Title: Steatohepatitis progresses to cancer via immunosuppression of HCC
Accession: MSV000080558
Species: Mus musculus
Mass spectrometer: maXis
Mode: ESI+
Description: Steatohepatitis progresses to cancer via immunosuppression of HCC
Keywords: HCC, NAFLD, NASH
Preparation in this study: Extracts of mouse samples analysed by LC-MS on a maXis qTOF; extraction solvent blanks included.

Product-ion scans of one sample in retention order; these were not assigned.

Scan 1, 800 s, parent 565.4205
M/Z	height
258.1562	19
262.2510	20
264.2656	100
265.2707	26
282.2754	40
283.2790	33
299.3061	29
310.3075	38
330.2525	36
405.3756	20
544.5108	58
545.5049	20
550.5183	21
565.4206	96

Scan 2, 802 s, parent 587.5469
M/Z	height
195.0964	3
215.1701	4
262.2521	5
264.2683	4
280.2472	3
299.1349	4
374.2733	4
474.3861	4
474.9988	3
570.5216	6
584.4954	13
585.4290	4
585.4839	39
587.5452	100

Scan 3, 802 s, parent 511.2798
M/Z	height
84.0884	8
97.0973	8
118.1117	8
142.9378	100
192.1511	8
247.0624	6
379.1147	11
492.5346	7
494.4936	7
508.5020	6
509.4813	8
509.5152	9
509.5940	11
511.2808	28

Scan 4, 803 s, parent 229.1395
M/Z	height
90.9715	8
121.9772	12
129.9671	6
145.0774	9
184.8822	7
190.8996	6
196.9738	6
229.1414	100

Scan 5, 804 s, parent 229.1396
M/Z	height
129.9712	9
145.9536	5
148.0867	5
149.0680	3
162.9931	4
163.9616	11
164.9653	5
181.9717	8
184.8873	5
186.9698	3
186.9876	3
229.1375	100

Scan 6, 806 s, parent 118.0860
M/Z	height
81.4284	5
118.0850	100

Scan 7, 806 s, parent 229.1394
M/Z	height
108.0037	6
119.9688	10
145.9534	15
148.1005	10
163.9583	7
181.9696	7
184.0768	6
186.9783	7
200.9624	4
229.1405	100

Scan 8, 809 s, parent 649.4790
M/Z	height
101.0621	3
164.9209	6
204.1118	3
250.9158	3
254.9515	4
271.1205	4
304.1676	4
357.0750	3
468.3586	8
646.4114	3
646.9472	4
647.2606	5
647.4344	8
649.4775	100

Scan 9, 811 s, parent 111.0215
M/Z	height
97.0123	76
98.0074	100
106.0134	67
109.0214	45

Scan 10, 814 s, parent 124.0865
M/Z	height
83.0624	2
124.0861	100

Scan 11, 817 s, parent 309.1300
M/Z	height
90.9763	9
107.9694	7
168.0365	9
181.0822	7
185.1150	10
209.1567	8
221.0173	10
288.9155	6
307.1812	11
309.1306	100

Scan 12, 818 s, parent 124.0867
M/Z	height
123.0915	14
123.9470	1
123.9678	6
124.0367	4
124.0872	100

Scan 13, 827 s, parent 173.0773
M/Z	height
133.9237	8
169.9508	4
173.0765	100

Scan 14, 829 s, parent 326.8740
M/Z	height
90.9758	100
101.0708	14
108.9842	11
158.9621	14
190.9001	28
210.8840	17
219.8919	12
229.1703	12
243.8824	20
258.8968	11
261.8891	30
279.8695	13
279.8947	11
284.8130	16

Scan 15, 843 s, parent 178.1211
M/Z	height
119.0489	100
135.9244	85
136.0872	73
153.9426	62

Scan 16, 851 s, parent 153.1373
M/Z	height
109.0750	4
153.1357	100

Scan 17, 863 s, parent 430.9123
M/Z	height
93.0588	11
131.1183	12
158.9629	15
163.1076	9
165.0929	14
206.1248	10
226.9502	100
229.1437	9
299.1322	11
362.9308	16
387.1824	10
387.2354	12
429.3211	23
429.3872	13

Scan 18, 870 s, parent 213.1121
M/Z	height
130.0878	21
145.0734	4
161.0588	5
173.0868	6
213.1109	100

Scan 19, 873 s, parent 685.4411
M/Z	height
90.9774	3
226.9532	2
302.2079	2
312.0420	2
333.8199	2
379.9275	2
410.8463	3
475.8690	2
618.9490	2
620.4377	2
682.7988	2
683.0975	3
683.4551	3
685.4401	100

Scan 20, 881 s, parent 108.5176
M/Z	height
97.0101	100
98.0123	25
100.0126	29

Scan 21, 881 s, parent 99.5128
M/Z	height
74.9380	5
79.0018	9
87.0041	3
88.0060	37
89.0028	19
91.0081	3
92.9481	5
93.0056	3
96.0084	3
97.0102	100
98.0094	29

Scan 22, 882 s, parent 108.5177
M/Z	height
79.0006	15
84.0008	31
87.0051	92
88.0045	40
96.0112	71
97.0092	31
97.8704	11
98.0134	100
106.0141	17

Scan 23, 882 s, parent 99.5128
M/Z	height
79.0012	6
79.9969	3
87.0044	5
88.0054	32
89.0044	8
90.9446	2
91.0074	3
92.9503	2
96.0102	3
97.0101	100
98.0071	24

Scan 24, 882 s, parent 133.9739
M/Z	height
92.9023	5
92.9477	6
100.0083	11
102.0123	8
102.9412	4
103.0067	9
110.0164	7
114.9413	5
115.9641	100
119.0179	5
120.9078	7
121.0242	5
123.9541	5
133.9738	100

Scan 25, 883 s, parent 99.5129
M/Z	height
78.0004	3
78.9994	9
87.0054	65
88.0057	37
89.0030	7
90.0012	5
92.9481	6
93.9600	7
96.0100	53
97.0098	100
98.0075	4

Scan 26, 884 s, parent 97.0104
M/Z	height
78.0010	11
87.0052	100
89.1112	5

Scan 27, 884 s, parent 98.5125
M/Z	height
77.9831	3
78.0015	11
78.9997	3
86.0055	17
87.0057	90
88.0059	6
88.0881	3
90.9493	6
95.0135	10
96.0096	100
97.0098	40

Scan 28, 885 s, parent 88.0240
M/Z	height
77.0035	19
78.0012	100
82.9983	15
86.0076	90

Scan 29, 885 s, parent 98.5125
M/Z	height
74.9538	1
77.9995	6
82.9979	2
83.9991	2
86.0064	10
87.0050	100
87.0770	2
88.0051	5
90.0209	2
90.9480	7
95.0134	5
96.0100	82
96.9368	1
97.0105	4

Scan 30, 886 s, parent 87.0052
M/Z	height
77.0016	23
77.9986	28
84.0196	23
87.0047	100

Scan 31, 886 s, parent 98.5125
M/Z	height
78.0005	12
86.0073	2
86.9845	2
87.0050	100
90.0047	1
90.9472	6
95.0120	7
96.0098	76
97.0097	6

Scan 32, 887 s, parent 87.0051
M/Z	height
77.0000	13
77.0145	12
87.0056	100

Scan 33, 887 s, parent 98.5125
M/Z	height
74.9561	1
78.0013	7
83.0003	1
86.0073	6
87.0051	100
88.0057	3
88.9528	3
90.9479	6
95.0118	8
96.0102	77
97.0102	8

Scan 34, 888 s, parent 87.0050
M/Z	height
84.6652	100
87.0074	94

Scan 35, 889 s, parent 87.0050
M/Z	height
77.0034	16
82.0010	22
87.0058	100

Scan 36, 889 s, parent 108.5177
M/Z	height
78.0008	13
82.9984	3
86.0077	12
87.0050	100
89.0690	1
90.9480	3
94.9961	1
95.0135	3
96.0097	62
98.0174	3
99.0136	6
99.9488	4
105.0147	11

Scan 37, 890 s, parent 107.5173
M/Z	height
77.0042	5
77.9998	3
86.0081	100
87.0048	28
93.0204	8
94.9981	4
95.0132	32
95.0350	5
96.0067	11
97.0025	5
97.9546	10
98.0138	12
98.9537	5
99.0117	5

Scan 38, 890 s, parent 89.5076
M/Z	height
77.0023	1
77.9997	9
86.0069	8
87.0048	100
88.0056	3

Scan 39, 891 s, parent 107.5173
M/Z	height
82.0017	7
86.0072	100
87.0050	26
93.0215	46
94.9791	9
95.0112	63
96.0093	38
98.0152	16
105.0226	15

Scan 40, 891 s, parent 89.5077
M/Z	height
78.0007	8
86.0079	11
87.0049	100

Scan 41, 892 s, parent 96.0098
M/Z	height
85.0078	37
86.0085	76
87.0023	36
93.0219	100
94.0125	52
96.0082	26

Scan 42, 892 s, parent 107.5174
M/Z	height
77.0012	31
79.0010	13
81.0350	18
82.0005	31
84.0184	23
86.0070	100
87.0076	37
88.9511	18
93.0205	64
95.0137	62
96.0111	38
102.0266	11
104.0178	15
105.0309	15

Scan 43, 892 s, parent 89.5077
M/Z	height
77.9990	7
82.9971	1
86.0074	11
87.0049	100
88.0055	1

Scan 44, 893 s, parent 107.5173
M/Z	height
84.0145	37
85.9852	18
86.0070	93
86.9793	13
87.0049	52
88.9519	15
93.0220	53
93.0933	11
95.0135	100
96.0182	29
97.9535	12
99.0100	21
100.0806	13
104.0166	19

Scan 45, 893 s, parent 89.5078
M/Z	height
77.0013	1
77.9998	10
86.0073	11
87.0051	100

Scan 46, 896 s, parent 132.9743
M/Z	height
86.0968	100
87.1029	10
92.9486	5
100.9457	9
112.0177	16
113.9643	61
114.0883	5
114.9683	11
115.9638	19
118.9447	6
119.0309	6
122.0174	10
123.9792	7
132.9760	7

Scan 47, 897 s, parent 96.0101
M/Z	height
78.0008	6
81.9382	1
82.9962	4
85.0097	1
86.0070	15
87.0054	100
87.1069	1
90.9484	4
93.0226	1
96.0103	48

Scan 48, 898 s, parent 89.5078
M/Z	height
79.0174	5
82.9978	7
86.0087	8
87.0053	100
88.0056	5

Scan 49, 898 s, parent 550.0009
M/Z	height
115.9584	19
131.9756	5
133.9673	14
247.9316	6
431.9471	5
470.9846	12
482.9908	6
525.9948	9
526.9930	100
527.4905	32
527.9932	9
528.4971	6
536.9984	17
537.5022	5

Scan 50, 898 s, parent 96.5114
M/Z	height
74.9377	3
78.0015	4
81.9388	2
82.9979	5
86.0079	10
87.0050	100
87.0842	4
88.0070	4
88.9494	2
90.9496	20
91.9496	4
92.0186	4

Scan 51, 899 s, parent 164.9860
M/Z	height
80.0499	6
84.9605	100
102.9715	23
113.9648	10
115.9565	6
116.9645	6
120.0815	12
138.9548	8
142.9629	12
143.9980	24
150.9706	7
152.9787	7
153.0650	7
162.0080	7

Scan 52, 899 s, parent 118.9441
M/Z	height
88.9563	46
90.9473	93
94.9367	39
96.0143	62
99.9522	44
103.0194	98
103.9514	57
105.0144	52
112.9525	41
113.9653	79
114.9632	43
116.9707	100
117.0148	39
118.9478	49
